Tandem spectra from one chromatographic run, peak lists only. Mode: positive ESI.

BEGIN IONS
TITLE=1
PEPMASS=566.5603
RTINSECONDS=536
270.979 32
281.293 134
282.278 759
283.284 175
299.305 181
309.328 183
310.312 999
311.312 293
312.310 53
327.336 169
564.368 35
END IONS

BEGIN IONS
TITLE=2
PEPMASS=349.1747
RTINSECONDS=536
107.068 932
121.030 866
123.077 999
221.873 566
222.117 666
234.117 699
291.160 533
300.939 732
304.061 732
306.818 566
333.216 699
347.168 799
END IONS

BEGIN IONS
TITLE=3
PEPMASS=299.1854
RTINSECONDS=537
184.887 999
186.095 369
198.112 599
207.107 338
212.144 338
215.144 384
233.900 246
253.184 292
256.907 507
257.131 338
257.266 277
258.264 261
297.182 292
END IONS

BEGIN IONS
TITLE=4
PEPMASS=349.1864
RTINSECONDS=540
163.075 38
249.147 60
347.182 33
349.183 999
END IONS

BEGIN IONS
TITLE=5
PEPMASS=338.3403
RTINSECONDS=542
79.057 44
85.103 119
95.088 49
109.095 40
111.073 46
114.094 49
123.119 64
133.091 51
136.121 49
138.134 75
139.111 42
142.122 46
149.119 93
157.123 49
163.148 88
169.080 60
170.118 44
180.001 51
195.098 49
219.211 60
221.179 53
223.200 60
251.240 49
254.268 75
261.256 46
281.124 40
303.310 53
321.310 113
322.312 75
338.342 999
END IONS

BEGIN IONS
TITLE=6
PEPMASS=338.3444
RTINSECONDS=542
83.046 75
95.086 53
100.075 86
109.101 58
111.078 50
114.087 53
121.098 75
123.082 58
198.188 47
203.051 72
211.198 53
224.209 58
276.970 58
282.278 58
293.191 97
303.304 64
304.310 72
321.305 50
322.300 72
335.106 44
336.208 58
336.240 55
338.341 999
END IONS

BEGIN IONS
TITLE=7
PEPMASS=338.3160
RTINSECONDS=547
85.104 592
93.070 389
97.099 745
111.118 373
113.135 305
128.107 423
135.128 474
139.113 288
149.137 373
170.158 813
177.187 491
213.208 389
240.222 423
241.037 423
241.142 423
244.841 305
268.272 373
282.281 389
303.305 745
318.171 271
320.711 339
320.872 355
321.316 999
336.225 711
END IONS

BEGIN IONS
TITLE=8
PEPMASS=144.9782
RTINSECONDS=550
103.955 36
121.966 999
122.973 36
131.960 214
END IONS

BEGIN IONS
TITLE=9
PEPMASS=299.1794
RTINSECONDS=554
93.069 42
97.065 67
133.079 49
139.074 75
145.115 112
166.998 52
184.889 49
196.143 47
239.145 54
253.177 62
284.067 42
297.231 57
299.182 999
END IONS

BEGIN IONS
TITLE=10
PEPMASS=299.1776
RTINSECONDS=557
157.950 375
195.140 464
253.180 999
272.163 357
297.235 767
END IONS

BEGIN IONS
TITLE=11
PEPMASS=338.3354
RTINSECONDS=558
79.053 83
83.085 124
85.101 89
86.060 71
95.089 95
100.078 77
110.102 74
121.103 59
125.137 133
128.106 86
135.016 50
142.122 77
150.137 86
151.148 53
153.127 59
153.178 50
156.148 62
165.082 62
167.182 71
179.000 68
198.187 47
212.204 56
265.253 68
279.153 56
280.023 65
286.985 50
303.300 98
320.301 56
321.310 160
322.312 47
323.321 53
325.332 53
336.227 59
338.340 999
END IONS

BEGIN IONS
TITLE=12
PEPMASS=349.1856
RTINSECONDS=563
182.876 30
207.094 31
213.965 27
259.131 27
287.034 25
291.123 25
291.183 34
300.900 36
305.200 24
347.167 93
349.185 999
END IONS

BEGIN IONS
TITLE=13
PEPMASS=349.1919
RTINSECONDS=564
80.949 714
93.071 999
98.983 750
132.085 892
172.967 857
229.117 678
262.992 571
267.160 928
304.694 928
305.173 607
333.206 571
347.137 750
END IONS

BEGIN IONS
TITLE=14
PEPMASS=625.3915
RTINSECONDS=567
245.937 49
289.944 30
393.970 46
413.976 32
477.990 51
540.006 107
558.016 43
622.029 999
623.034 277
END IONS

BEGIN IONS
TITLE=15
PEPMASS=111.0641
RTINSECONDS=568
78.999 255
88.004 460
97.012 920
98.005 783
100.009 176
106.016 911
107.011 255
109.016 304
111.068 999
END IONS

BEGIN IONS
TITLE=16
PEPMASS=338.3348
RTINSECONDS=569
80.948 609
83.081 536
111.080 707
123.118 536
124.122 439
125.133 414
128.113 390
137.125 439
142.094 999
153.071 536
156.140 926
182.970 658
184.170 560
210.078 414
212.202 560
224.078 439
254.255 999
268.158 487
268.259 463
278.202 536
280.092 609
296.335 585
303.314 536
304.305 463
322.314 512
323.325 390
336.137 414
336.184 804
336.214 463
END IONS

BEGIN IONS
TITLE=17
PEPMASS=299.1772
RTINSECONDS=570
83.051 605
87.048 631
108.090 500
124.082 500
141.105 605
160.005 447
185.109 552
185.893 500
193.207 999
211.097 473
253.170 447
297.187 710
297.256 894
END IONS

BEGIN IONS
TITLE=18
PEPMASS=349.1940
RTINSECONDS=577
181.007 632
181.056 652
197.137 387
204.099 367
216.108 489
235.128 632
279.193 326
335.292 448
347.184 999
347.297 448
END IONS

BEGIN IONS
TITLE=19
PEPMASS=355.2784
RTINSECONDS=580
175.034 45
193.883 45
217.109 68
219.107 85
229.078 60
239.100 60
241.067 77
252.870 68
270.834 97
299.187 62
314.195 57
329.978 65
337.005 48
353.185 62
355.282 999
END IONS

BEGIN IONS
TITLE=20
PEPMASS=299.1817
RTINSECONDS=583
89.061 57
135.097 52
165.015 36
253.106 40
269.074 40
277.071 38
297.139 42
299.183 999
END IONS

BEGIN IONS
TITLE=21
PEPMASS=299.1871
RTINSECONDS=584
90.978 345
115.102 321
159.127 357
176.963 999
180.993 202
210.109 226
271.188 238
END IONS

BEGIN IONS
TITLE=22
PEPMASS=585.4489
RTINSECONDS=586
171.007 40
177.088 76
179.088 50
203.066 40
204.137 103
211.128 43
231.033 48
246.864 48
253.241 68
263.085 71
266.870 76
273.081 63
274.921 73
303.019 81
308.018 169
309.941 88
319.012 63
323.176 50
347.026 43
359.136 63
383.323 45
415.101 43
416.810 43
459.154 53
473.990 43
517.223 55
528.378 50
571.435 40
582.399 40
582.541 68
585.451 999
END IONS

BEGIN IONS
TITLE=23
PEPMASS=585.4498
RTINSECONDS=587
78.977 16
80.949 22
113.106 19
123.044 13
132.992 19
160.975 14
178.027 13
179.086 14
179.120 18
189.088 13
190.901 12
203.069 14
211.117 17
235.130 12
248.002 12
253.946 12
256.156 16
266.194 17
284.945 12
300.240 12
307.065 16
416.969 15
419.124 14
453.006 21
514.973 12
529.389 29
531.397 12
532.553 14
544.972 15
546.824 14
547.020 13
564.711 16
567.025 13
582.285 12
583.379 17
585.449 999
END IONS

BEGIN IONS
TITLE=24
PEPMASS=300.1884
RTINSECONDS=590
82.950 542
131.992 474
132.987 457
184.887 288
185.006 271
198.122 407
210.885 423
247.885 322
253.177 305
263.175 423
283.172 999
298.162 356
END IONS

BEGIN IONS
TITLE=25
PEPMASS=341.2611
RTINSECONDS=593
104.008 526
173.082 841
183.063 421
203.978 526
204.983 421
229.084 526
293.155 579
295.073 579
295.176 710
301.140 710
339.154 999
END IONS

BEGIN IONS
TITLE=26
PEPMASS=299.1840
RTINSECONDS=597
85.998 36
107.086 41
133.073 56
148.970 59
173.017 40
184.904 45
194.122 47
236.894 56
253.167 70
277.911 34
283.170 29
297.132 38
297.244 45
299.182 999
END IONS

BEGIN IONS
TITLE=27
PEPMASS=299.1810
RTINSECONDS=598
111.076 55
125.023 40
129.991 55
140.073 35
185.076 43
187.075 40
188.119 50
195.129 29
209.962 47
219.068 43
231.096 38
255.974 36
256.260 45
279.169 66
279.225 35
283.175 57
297.084 38
299.183 999
END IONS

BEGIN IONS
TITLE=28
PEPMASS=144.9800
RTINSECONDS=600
121.965 999
131.962 112
144.983 230
END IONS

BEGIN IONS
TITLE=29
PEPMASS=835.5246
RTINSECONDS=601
99.081 43
171.053 31
173.078 999
174.085 141
174.107 39
175.074 35
185.117 41
233.186 42
319.067 31
327.142 42
365.729 46
442.237 42
487.334 53
574.416 60
579.152 35
635.299 39
677.858 31
685.406 54
700.481 46
777.527 42
786.535 31
799.750 47
817.055 33
END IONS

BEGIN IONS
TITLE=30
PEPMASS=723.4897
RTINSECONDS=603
439.206 53
495.261 45
551.333 50
607.388 43
663.450 128
664.457 34
685.436 999
686.440 312
687.438 52
END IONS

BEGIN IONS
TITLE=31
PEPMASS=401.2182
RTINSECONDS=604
83.023 80
115.963 108
133.974 77
149.020 87
171.988 114
213.046 99
225.040 99
235.905 80
244.982 80
247.929 142
275.013 108
277.099 87
290.987 93
323.185 87
330.950 114
332.935 99
352.675 350
353.179 152
353.671 186
354.182 170
354.684 84
358.993 80
360.183 167
366.998 87
367.111 96
367.997 278
369.163 114
369.234 84
376.230 118
377.010 84
378.001 467
380.201 99
389.714 173
390.205 114
399.248 124
399.304 999
END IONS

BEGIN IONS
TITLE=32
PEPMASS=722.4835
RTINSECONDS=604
495.267 67
551.329 63
607.399 54
663.453 242
664.450 39
685.436 999
686.437 270
END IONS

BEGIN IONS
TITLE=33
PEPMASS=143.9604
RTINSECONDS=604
98.096 32
121.967 999
131.961 147
132.967 50
END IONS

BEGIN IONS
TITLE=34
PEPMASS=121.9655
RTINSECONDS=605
120.956 105
121.037 126
121.967 999
122.070 226
122.096 95
END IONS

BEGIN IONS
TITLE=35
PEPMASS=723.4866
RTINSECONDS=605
551.328 41
552.336 34
607.393 50
663.456 133
664.458 35
685.435 999
686.441 285
687.441 55
END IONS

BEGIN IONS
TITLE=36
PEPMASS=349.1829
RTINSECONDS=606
107.969 30
132.989 26
138.899 18
190.983 27
191.988 31
214.947 21
217.078 24
242.881 18
260.190 19
264.983 24
280.103 18
291.888 18
293.152 18
308.208 19
311.026 19
326.257 20
347.182 86
347.298 20
349.185 999
END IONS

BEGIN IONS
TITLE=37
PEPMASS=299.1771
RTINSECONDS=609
90.974 627
148.962 431
165.970 490
185.226 411
239.134 411
252.968 411
253.183 490
267.091 450
282.173 353
297.163 999
END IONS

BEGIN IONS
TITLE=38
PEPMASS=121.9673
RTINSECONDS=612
120.988 69
121.079 52
121.966 999
122.074 277
END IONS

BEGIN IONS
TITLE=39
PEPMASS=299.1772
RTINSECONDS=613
90.973 629
120.993 999
132.988 629
151.080 925
210.073 740
239.153 925
253.181 740
257.058 703
276.978 962
END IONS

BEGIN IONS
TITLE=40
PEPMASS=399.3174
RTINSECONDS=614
92.951 290
104.941 185
123.040 443
133.974 338
137.064 161
137.994 209
149.990 282
150.987 226
168.945 169
173.086 153
190.907 322
191.897 218
209.903 306
212.983 226
226.951 185
227.926 201
232.890 209
233.907 266
237.070 193
247.109 226
267.920 209
272.978 209
276.991 169
308.055 226
316.983 169
330.992 242
331.962 193
332.933 161
339.132 177
343.246 258
353.124 185
355.991 193
367.992 218
377.999 999
393.946 177
397.295 330
END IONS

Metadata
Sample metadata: a blank or control run
